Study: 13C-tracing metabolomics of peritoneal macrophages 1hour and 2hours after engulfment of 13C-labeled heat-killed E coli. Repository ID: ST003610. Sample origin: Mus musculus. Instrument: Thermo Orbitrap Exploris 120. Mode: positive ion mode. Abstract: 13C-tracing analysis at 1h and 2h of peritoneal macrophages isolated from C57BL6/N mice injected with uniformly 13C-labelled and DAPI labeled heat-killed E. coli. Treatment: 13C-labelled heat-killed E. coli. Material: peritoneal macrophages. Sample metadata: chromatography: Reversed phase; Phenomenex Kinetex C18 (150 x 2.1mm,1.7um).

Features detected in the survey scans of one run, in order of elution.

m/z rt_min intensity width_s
169.145 2.90 2.1e5 6
179.129 2.90 1.7e5 2
181.145 2.90 1.7e5 2
112.520 2.90 1.3e5 2
466.329 2.90 9.4e4 3
166.097 2.90 8.2e4 4
193.145 2.90 7.9e4 7
208.119 2.90 4.5e4 4
540.447 2.90 4.5e4 2
126.103 2.91 8.3e5 2
179.093 2.91 2.4e5 3
180.124 2.91 1.4e5 4
202.109 2.91 1.3e5 3
167.093 2.91 1.3e5 4
175.098 2.91 1.2e5 4
154.097 2.91 9.4e4 3
96.056 2.91 8.5e4 7
165.077 2.91 7.3e4 3
156.150 2.91 7.0e4 3
191.129 2.91 7.0e4 12
164.118 2.91 6.9e4 13
183.160 2.91 6.6e4 14
222.171 2.91 5.8e4 7
183.124 2.91 5.4e4 4
193.108 2.91 5.1e4 2
218.140 2.91 4.8e4 9
108.056 2.91 4.7e4 2
147.066 2.91 4.7e4 3
156.113 2.91 4.5e4 5
229.120 2.91 4.3e4 6
249.182 2.91 4.2e4 3
493.462 2.91 8.7e4 8
506.379 2.91 5.9e4 2
103.956 2.91 4.8e4 36
790.538 2.92 8.1e4 15
744.555 2.92 1.0e6 25
769.559 2.92 2.6e5 31
112.520 2.92 1.5e5 1
770.062 2.92 1.1e5 30
89.116 2.92 4.7e4 22
143.959 2.93 9.7e4 70
105.043 2.93 4.2e4 3
484.366 2.93 4.0e4 1
413.324 2.93 2.0e5 3
226.180 2.93 1.7e5 2
228.196 2.93 1.3e5 2
408.308 2.93 1.0e5 2
209.154 2.93 4.9e4 1
247.167 2.93 4.7e4 7
608.393 2.94 5.1e4 2
74.060 2.95 2.1e5 6
100.063 2.95 5.3e4 2
221.151 2.95 5.3e4 11
161.970 2.95 4.8e4 59
214.109 2.95 4.7e4 3
537.422 2.95 4.6e4 3
87.177 2.96 1.3e5 33
584.474 2.96 5.6e4 2
87.288 2.96 5.4e4 33
100.059 2.97 4.1e4 6
819.610 2.97 1.5e5 29
540.447 2.98 7.3e4 2
745.558 2.98 4.9e5 23
244.191 2.99 9.2e4 2
496.421 2.99 7.0e4 2
408.309 2.99 5.2e4 2
84.510 2.99 4.3e4 10
228.196 2.99 1.6e5 2
553.390 3.00 4.5e5 11
112.520 3.00 1.3e5 8
452.395 3.01 1.0e5 2
408.368 3.01 9.7e4 3
457.350 3.01 6.9e4 2
465.430 3.01 4.0e4 11
177.077 3.01 5.7e4 10
168.113 3.01 4.0e4 3
153.114 3.02 6.0e5 4
247.167 3.02 4.4e4 6
205.145 3.02 4.1e4 3
87.092 3.02 1.0e6 1
97.076 3.02 9.9e5 2
126.103 3.02 9.5e5 1
128.118 3.02 9.5e5 1
110.071 3.02 8.7e5 3
112.087 3.02 7.3e5 2
111.092 3.02 7.1e5 2
101.071 3.02 6.1e5 2
101.035 3.02 5.1e5 2
123.079 3.02 4.0e5 6
140.082 3.02 3.9e5 3
122.071 3.02 3.6e5 3
99.092 3.02 3.0e5 1
138.103 3.02 3.0e5 2
136.087 3.02 2.8e5 3
113.108 3.02 2.7e5 3
140.118 3.02 2.5e5 3
95.061 3.02 2.1e5 2
114.103 3.02 1.8e5 2
152.118 3.02 1.8e5 4
125.107 3.02 1.7e5 2
129.066 3.02 1.6e5 1
115.050 3.02 1.6e5 6
154.134 3.02 1.5e5 3
131.082 3.02 1.3e5 1
101.108 3.02 1.2e5 1
142.098 3.02 1.1e5 2
115.087 3.02 1.0e5 4
142.134 3.02 1.0e5 2
137.082 3.02 8.8e4 4
96.068 3.02 7.9e4 5
127.087 3.02 6.3e4 3
108.056 3.02 5.4e4 15
135.079 3.02 5.3e4 6
164.101 3.02 5.2e4 9
100.063 3.02 5.2e4 2
156.113 3.02 4.2e4 4
72.081 3.02 1.2e5 1
139.123 3.02 6.0e4 12
130.134 3.02 5.7e4 3
156.150 3.02 4.8e4 3
144.113 3.02 4.4e4 4
357.147 3.03 7.3e4 10
364.342 3.03 4.7e4 1
393.206 3.03 2.2e5 2
415.188 3.03 1.2e5 2
369.298 3.03 5.6e4 3
445.402 3.03 4.6e4 9
793.559 3.04 2.6e5 18
169.145 3.04 2.0e5 4
179.129 3.04 1.8e5 3
178.109 3.04 1.7e5 1
489.429 3.04 5.6e4 38
182.140 3.04 4.9e4 4
229.120 3.04 4.8e4 11
217.120 3.04 4.8e4 14
245.151 3.04 4.3e4 4
164.118 3.04 1.0e5 4
195.160 3.04 8.2e4 4
220.156 3.04 7.1e4 2
222.171 3.04 5.8e4 5
231.135 3.04 5.7e4 4
183.124 3.04 5.3e4 7
540.526 3.04 5.1e4 8
154.117 3.04 5.0e4 8
193.108 3.04 4.8e4 7
183.160 3.04 4.6e4 4
172.115 3.04 4.4e4 4
249.182 3.04 4.4e4 2
395.220 3.05 1.0e5 2
426.218 3.05 7.7e4 7
802.537 3.05 5.7e4 3
742.574 3.05 5.5e4 3
86.953 3.05 4.3e4 6
89.731 3.05 4.1e4 3
856.584 3.05 4.0e4 7
515.444 3.05 4.0e5 6
804.552 3.05 3.5e5 5
560.502 3.05 3.4e5 8
790.573 3.05 2.5e5 4
788.557 3.05 2.2e5 3
840.589 3.05 2.1e5 3
86.729 3.05 2.1e5 4
816.589 3.05 2.0e5 3
814.574 3.05 1.5e5 3
740.557 3.05 1.3e5 2
89.619 3.05 1.0e5 4
814.537 3.05 9.0e4 14
86.840 3.05 8.9e4 3
854.568 3.05 6.4e4 7
875.559 3.05 4.0e4 6
774.542 3.06 4.8e5 42
452.446 3.06 6.1e4 5
164.043 3.06 4.6e4 3
582.458 3.06 4.0e4 1
457.402 3.06 1.1e5 6
100.063 3.06 4.0e4 1
538.520 3.07 5.9e5 9
792.554 3.07 3.4e5 15
862.626 3.07 1.9e5 4
520.509 3.07 1.3e5 8
884.608 3.07 1.2e5 4
535.400 3.07 4.6e4 2
521.512 3.08 4.4e4 8
210.171 3.09 5.4e4 19
84.064 3.09 4.7e4 8
796.078 3.09 4.2e4 3
126.103 3.09 7.4e5 7
87.092 3.09 6.9e5 3
129.102 3.09 4.1e4 7
407.436 3.11 6.8e4 7
129.122 3.11 4.0e4 6
101.071 3.11 4.8e5 9
83.618 3.12 7.1e4 18
834.600 3.12 4.6e4 11
156.077 3.13 7.0e4 2
164.101 3.13 4.9e4 5
733.519 3.13 6.0e4 2
429.373 3.14 7.6e4 7
119.082 3.14 5.4e4 8
135.079 3.14 5.1e4 8
